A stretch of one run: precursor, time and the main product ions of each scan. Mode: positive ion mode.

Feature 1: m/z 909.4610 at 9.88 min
W (<10%): 171.026 327.193 383.182 416.212 909.460
M (10-30%): 441.224 460.201 492.228
S (>30%): 415.208 459.198 491.224

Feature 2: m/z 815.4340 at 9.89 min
W (<10%): 329.211 395.182 398.202 459.199 815.435
M (10-30%): 409.199 442.228
S (>30%): 397.198 441.224

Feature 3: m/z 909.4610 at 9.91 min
W (<10%): 171.026 327.193 383.182 416.212 442.228 461.205 493.232 909.462
M (10-30%): 441.225 460.202 492.229
S (>30%): 415.209 459.198 491.225

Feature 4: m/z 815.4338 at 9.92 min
W (<10%): 329.211 395.182 398.202 443.231 815.435
M (10-30%): 409.199 442.228
S (>30%): 397.198 441.224

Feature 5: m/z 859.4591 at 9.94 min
W (<10%): 443.231 859.460
M (10-30%): 409.198 442.228
S (>30%): 441.224

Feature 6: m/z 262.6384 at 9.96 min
W (<10%): 129.048
M (10-30%): 98.006 200.118
S (>30%): 99.044 199.120

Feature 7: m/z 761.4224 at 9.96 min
W (<10%): 329.211
M (10-30%): 344.191 409.198 442.228 761.423
S (>30%): 343.188 441.224

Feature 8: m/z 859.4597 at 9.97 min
W (<10%): 859.460
M (10-30%): 409.198 442.227
S (>30%): 441.224

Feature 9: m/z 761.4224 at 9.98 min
W (<10%): 329.211
M (10-30%): 344.191 409.198 442.228 761.422
S (>30%): 343.188 441.224

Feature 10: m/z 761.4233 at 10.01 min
W (<10%): 329.211
M (10-30%): 344.191 409.198 442.228 761.424
S (>30%): 343.187 441.224

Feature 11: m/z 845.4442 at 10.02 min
W (<10%): 387.216 428.212 429.187
M (10-30%): 409.198 429.223 442.228
S (>30%): 427.209 441.224

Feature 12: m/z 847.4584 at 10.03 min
W (<10%): 428.212 430.227 443.231
M (10-30%): 409.198 427.208 429.223 442.227
S (>30%): 441.224

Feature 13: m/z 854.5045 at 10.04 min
W (<10%): 189.164 430.228
M (10-30%): 337.179 369.205 388.220 409.199 420.245 429.224 442.228
S (>30%): 387.216 419.242 441.224

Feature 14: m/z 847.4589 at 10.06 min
W (<10%): 397.198 430.227 847.459
M (10-30%): 409.197 427.209 429.224 442.227
S (>30%): 441.224

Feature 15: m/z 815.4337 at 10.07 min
W (<10%): 329.210 375.216 405.226 815.433
M (10-30%): 398.201 409.198 442.228
S (>30%): 397.198 441.224

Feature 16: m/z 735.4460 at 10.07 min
W (<10%): 205.085 375.215
M (10-30%): 139.038 179.069 330.214
S (>30%): 329.210

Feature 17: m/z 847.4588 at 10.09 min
W (<10%): 397.198 427.209 430.227 847.460
M (10-30%): 409.198 429.224 442.227
S (>30%): 441.224

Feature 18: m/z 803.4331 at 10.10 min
W (<10%): 207.026 803.434
M (10-30%): 398.201 430.228
S (>30%): 397.198 429.224

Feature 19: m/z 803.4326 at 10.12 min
W (<10%): 207.026 803.434
M (10-30%): 398.202 430.228
S (>30%): 397.198 429.224

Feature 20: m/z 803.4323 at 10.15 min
W (<10%): 803.434
M (10-30%): 398.202 430.228
S (>30%): 397.198 429.224

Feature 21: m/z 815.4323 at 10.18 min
W (<10%): 376.220 443.231 815.434
M (10-30%): 375.216 398.201 409.198 442.228
S (>30%): 397.198 441.224

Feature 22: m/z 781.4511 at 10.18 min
W (<10%): 405.227
M (10-30%): 357.206 376.220
S (>30%): 375.216

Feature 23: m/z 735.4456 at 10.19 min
W (<10%): 205.085
M (10-30%): 139.038 179.070 330.214 375.216
S (>30%): 329.211

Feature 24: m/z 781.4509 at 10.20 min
W (<10%): 405.227
M (10-30%): 357.206 376.220
S (>30%): 375.216

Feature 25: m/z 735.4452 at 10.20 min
W (<10%): 205.085
M (10-30%): 139.039 179.070 330.214 375.217
S (>30%): 329.211

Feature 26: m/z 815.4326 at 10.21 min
W (<10%): 376.220 815.436
M (10-30%): 375.217 398.202 409.199 442.228
S (>30%): 397.198 441.225

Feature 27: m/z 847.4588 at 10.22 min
W (<10%): 375.216 397.198 409.198 430.229 443.230 847.460
M (10-30%): 442.228
S (>30%): 429.224 441.225

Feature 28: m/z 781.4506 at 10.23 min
M (10-30%): 357.206 376.220
S (>30%): 375.216

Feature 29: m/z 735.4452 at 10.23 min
W (<10%): 205.085
M (10-30%): 139.038 179.070 330.214 375.217
S (>30%): 329.211

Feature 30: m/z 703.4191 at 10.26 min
W (<10%): 205.086
M (10-30%): 139.038 179.070 330.214 375.217
S (>30%): 329.211

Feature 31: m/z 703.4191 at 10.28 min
W (<10%): 205.085
M (10-30%): 139.038 179.070 330.214 375.216
S (>30%): 329.211

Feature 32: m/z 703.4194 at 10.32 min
W (<10%): 205.085
M (10-30%): 139.038 179.070 330.214 375.216
S (>30%): 329.210

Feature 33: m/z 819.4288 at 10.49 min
W (<10%): 329.211 411.214 427.209 430.228 441.225 442.222
M (10-30%): 398.202 413.193 415.210 429.224 445.219
S (>30%): 397.198

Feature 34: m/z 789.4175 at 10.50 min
W (<10%): 329.211 383.183 399.209 413.183 416.212 417.223 429.224
M (10-30%): 367.188 398.202
S (>30%): 397.198 415.209

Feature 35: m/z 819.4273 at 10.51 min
W (<10%): 329.212 399.207 414.195 427.210 430.228 441.224 442.223 445.219
M (10-30%): 398.202 411.214 413.193 415.209 429.225
S (>30%): 397.198

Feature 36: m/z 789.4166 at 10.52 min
W (<10%): 329.211 399.210 416.212 417.222 427.208 429.223 445.219
M (10-30%): 367.188 383.183 398.202 413.192
S (>30%): 397.198 415.209

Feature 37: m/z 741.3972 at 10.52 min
W (<10%): 139.038 179.070 331.222 368.191 375.216 399.207 411.215 415.208 741.400
M (10-30%): 329.211 330.213 367.187 398.202 413.193
S (>30%): 397.198

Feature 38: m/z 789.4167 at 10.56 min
W (<10%): 368.192 381.204 384.186 416.212 427.209 445.220 461.214 789.418
M (10-30%): 329.211 385.247 398.202 399.212 413.193 415.209 429.224
S (>30%): 367.187 383.182 397.198

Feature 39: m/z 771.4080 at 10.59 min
W (<10%): 330.215 345.206 375.216 399.207 428.213 430.227 443.204 446.222 771.409
M (10-30%): 329.210 368.190 383.182 398.202 413.194 427.209 445.220
S (>30%): 367.188 397.198 429.225

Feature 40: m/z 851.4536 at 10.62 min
W (<10%): 193.009 335.161 381.167 399.213 411.178 414.198 415.205 428.214 447.232 461.214
M (10-30%): 329.211 367.187 397.199 427.210 430.228 441.225 442.223 444.208 446.223
S (>30%): 413.193 429.225 443.205 445.218

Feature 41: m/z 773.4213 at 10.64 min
W (<10%): 177.016 330.214 356.222 369.200 384.185 385.197 385.246 415.207 428.213 446.224 773.424
M (10-30%): 329.212 368.191 383.183 398.202 413.194 427.210 430.229 443.204 445.219
S (>30%): 367.188 397.198 429.224

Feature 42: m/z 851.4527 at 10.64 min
W (<10%): 179.071 397.199 399.214 414.197 428.213 461.214 849.444
M (10-30%): 329.211 335.162 367.188 411.178 413.194 427.210 430.228 441.224 442.221 444.208 446.223
S (>30%): 429.225 443.204 445.219

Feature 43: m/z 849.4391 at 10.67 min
W (<10%): 368.192 397.198 399.214 414.197 428.212 446.223 461.214 849.438
M (10-30%): 329.211 335.161 367.188 411.178 413.192 427.209 430.227 441.225 442.222 444.207
S (>30%): 429.224 443.204 445.218

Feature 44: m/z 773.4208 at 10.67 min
W (<10%): 176.007 177.015 179.069 369.197 381.202 384.186 385.247 398.201 415.207 446.223 773.421
M (10-30%): 329.210 356.220 368.190 383.182 413.194 427.207 430.228 443.204 445.219
S (>30%): 367.187 397.198 429.224

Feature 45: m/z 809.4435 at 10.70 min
W (<10%): 329.212 356.222 397.199 401.194 404.213 428.240 809.447
M (10-30%): 372.186 403.209 427.210 430.228
S (>30%): 371.183 429.225

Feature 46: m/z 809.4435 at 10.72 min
W (<10%): 356.222 372.186 397.198 404.212 427.210 428.241 809.447
M (10-30%): 403.209 430.229
S (>30%): 371.183 429.225

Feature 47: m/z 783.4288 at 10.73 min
W (<10%): 329.212 359.222 375.217 381.203 397.199 429.226
M (10-30%): 327.194 372.187 404.213 783.430
S (>30%): 371.183 403.209

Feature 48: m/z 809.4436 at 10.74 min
W (<10%): 356.222 372.186 397.199 404.212 428.240 431.232 809.446
M (10-30%): 403.210 427.209 430.229
S (>30%): 371.183 429.225

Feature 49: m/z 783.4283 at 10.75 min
W (<10%): 327.193 329.211 381.204 389.194 429.225
M (10-30%): 372.186 404.212 783.430
S (>30%): 371.183 403.209

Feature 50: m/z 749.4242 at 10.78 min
W (<10%): 205.086 368.191 403.209
M (10-30%): 139.038 179.070 330.214 367.188 371.183
S (>30%): 329.211

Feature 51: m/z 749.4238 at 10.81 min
W (<10%): 137.132 205.085 368.191 403.209
M (10-30%): 139.038 179.070 330.214 367.188 371.182
S (>30%): 329.211

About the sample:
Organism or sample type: Ircinia (sponge)
Sample: extract: dichloromethane-methanol (1:1); method: C18 reversed phase, positive ESI, Bruker ImpactII Qq-TOF; setting: Solomon Islands; material: frozen sponge tissue
Project: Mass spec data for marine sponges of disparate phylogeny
